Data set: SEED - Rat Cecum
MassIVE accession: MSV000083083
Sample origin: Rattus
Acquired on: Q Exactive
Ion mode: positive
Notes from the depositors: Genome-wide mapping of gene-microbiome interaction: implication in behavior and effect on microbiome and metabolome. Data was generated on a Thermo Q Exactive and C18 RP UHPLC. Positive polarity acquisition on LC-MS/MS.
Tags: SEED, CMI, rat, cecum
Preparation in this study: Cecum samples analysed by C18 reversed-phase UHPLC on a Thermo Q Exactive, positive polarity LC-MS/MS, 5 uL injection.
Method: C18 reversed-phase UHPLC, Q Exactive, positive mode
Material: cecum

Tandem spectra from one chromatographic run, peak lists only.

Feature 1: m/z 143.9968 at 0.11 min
strong (>30%): 84.9598 122.0192
medium (5-30%): 97.0076 102.9702 120.0236 120.9808 121.9659
weak (<5%): 102.9481

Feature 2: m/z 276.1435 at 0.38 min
strong (>30%): 84.0446 84.0809 86.0965 88.0394 129.1022 130.0501 132.1020 212.1281 230.1386 258.1327 276.1413
medium (5-30%): 69.0341 70.0653 72.0809 85.0288 87.0319 97.0284 98.0968 102.0376 102.0555 112.1124 120.0811 127.0394 130.0863 143.0577 144.1015 146.1651 147.1127 148.0602 159.0282 161.0692 175.1192 210.1131 248.1494 257.1984 259.1390

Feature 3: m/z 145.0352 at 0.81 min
strong (>30%): 122.0193
medium (5-30%): 84.9597 121.9660 128.0494

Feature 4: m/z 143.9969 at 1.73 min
strong (>30%): 84.9598 120.0235 122.0193
medium (5-30%): 97.0077 102.9705 121.9661

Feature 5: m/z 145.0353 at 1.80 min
strong (>30%): 122.0192
medium (5-30%): 84.9598 97.0077 121.9660
weak (<5%): 102.9701

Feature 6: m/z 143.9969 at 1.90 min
strong (>30%): 84.9598 120.0236 122.0192
medium (5-30%): 97.0074 102.9702 121.9660

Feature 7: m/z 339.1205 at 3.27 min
strong (>30%): 339.1194
medium (5-30%): 60.0243 67.9331 70.0655 75.0266 86.0966 124.9944 153.9900 254.8568

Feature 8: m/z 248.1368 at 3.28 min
strong (>30%): 178.0587 248.1368
medium (5-30%): 120.0807
weak (<5%): 70.0655 113.1400

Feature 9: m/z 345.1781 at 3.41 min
strong (>30%): 273.1656 327.1681 345.1828
medium (5-30%): 178.0842 190.0837 328.1684
weak (<5%): 267.9527 334.9006

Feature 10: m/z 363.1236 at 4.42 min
strong (>30%): 363.1237
medium (5-30%): 243.1385 261.1485 283.1312

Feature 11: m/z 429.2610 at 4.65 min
strong (>30%): 69.0701 81.0702 95.0856 105.0698 121.1011 147.1171 188.0364 247.1741 393.2804 411.2878

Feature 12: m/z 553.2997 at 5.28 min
strong (>30%): 202.0839
medium (5-30%): 148.0737 203.0874 327.1682
weak (<5%): 177.1047

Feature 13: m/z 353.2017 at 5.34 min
strong (>30%): 353.1991
medium (5-30%): 208.8931 213.0802 335.1893 338.7947

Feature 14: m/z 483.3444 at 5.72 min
strong (>30%): 483.3506
medium (5-30%): 228.2662 238.9230 299.2587 369.2791
weak (<5%): 57.0508 57.0705 128.0596 309.1054 342.1913

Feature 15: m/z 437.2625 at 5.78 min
strong (>30%): 437.2611
medium (5-30%): 297.2418
weak (<5%): 62.0604 110.8533 231.9090 266.2476

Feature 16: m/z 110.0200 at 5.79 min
strong (>30%): 87.0041
medium (5-30%): 67.0546 77.9989 96.0094
weak (<5%): 72.9375 81.0700

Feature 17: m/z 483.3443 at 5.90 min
strong (>30%): 423.1870 483.3462
medium (5-30%): 96.1184 104.1069 122.8626 167.9799 184.0735
weak (<5%): 127.9429

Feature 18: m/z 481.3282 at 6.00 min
strong (>30%): 481.3281
medium (5-30%): 64.0097 104.1070 106.1418 167.2030 184.0733 262.2949 297.3052 345.0568 359.3339 383.9204 394.4154

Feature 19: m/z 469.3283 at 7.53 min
strong (>30%): 369.2766 469.3304
medium (5-30%): 71.0857 92.8777 98.9847 142.1606 145.1292 151.1211 155.0111 193.1852 244.2806 298.0952 451.3208

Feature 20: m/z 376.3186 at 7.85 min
strong (>30%): 335.1666
medium (5-30%): 331.1333 333.1508 336.1698 376.3198
weak (<5%): 237.0580 255.0686 283.1139 334.1548 353.1780

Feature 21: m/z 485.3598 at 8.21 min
strong (>30%): 485.3584
medium (5-30%): 89.9947 163.0629 259.9859 330.8503 364.1044 373.1596

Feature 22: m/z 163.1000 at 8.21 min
strong (>30%): 113.9638 163.0978
medium (5-30%): 72.9374 90.9474 122.0712 131.9742
weak (<5%): 105.0332 107.0853 121.1014 125.1079 136.0871 140.9722 140.9846 142.9269

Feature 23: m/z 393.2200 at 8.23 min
strong (>30%): 329.1770 347.1884
medium (5-30%): 307.1348 309.1505 311.1652 327.1615 330.1794
weak (<5%): 352.1911

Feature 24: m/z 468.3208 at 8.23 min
strong (>30%): 468.3208
medium (5-30%): 319.2600
weak (<5%): 133.8985 172.0499 251.0464 279.2613

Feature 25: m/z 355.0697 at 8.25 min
strong (>30%): 73.0470 91.0573 93.0367 95.0160 285.0103 355.0692
medium (5-30%): 61.0109 69.0707 71.0859 75.0265 77.0055 79.0211 117.0729 131.0890 286.0093 303.0196 313.2897 331.3022 336.3353
weak (<5%): 53.0633 70.0506 81.9593 101.9840 165.1566

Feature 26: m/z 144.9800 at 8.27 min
strong (>30%): 121.9661
medium (5-30%): 62.9294 103.9556 144.9821

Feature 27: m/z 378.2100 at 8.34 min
strong (>30%): 335.1660 337.1823 355.1929
medium (5-30%): 72.9375 333.1512 338.1849 353.1761 356.1955
weak (<5%): 378.2072

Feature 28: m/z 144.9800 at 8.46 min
strong (>30%): 121.9661
medium (5-30%): 62.9294 103.9555
weak (<5%): 144.9819

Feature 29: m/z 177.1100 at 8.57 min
strong (>30%): 136.0874 177.1138
medium (5-30%): 88.0217 108.1078 119.0496 121.1014 135.0669 137.0946 153.9375
weak (<5%): 53.0015

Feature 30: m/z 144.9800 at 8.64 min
strong (>30%): 121.9661
medium (5-30%): 62.9295 103.9555
weak (<5%): 144.9823
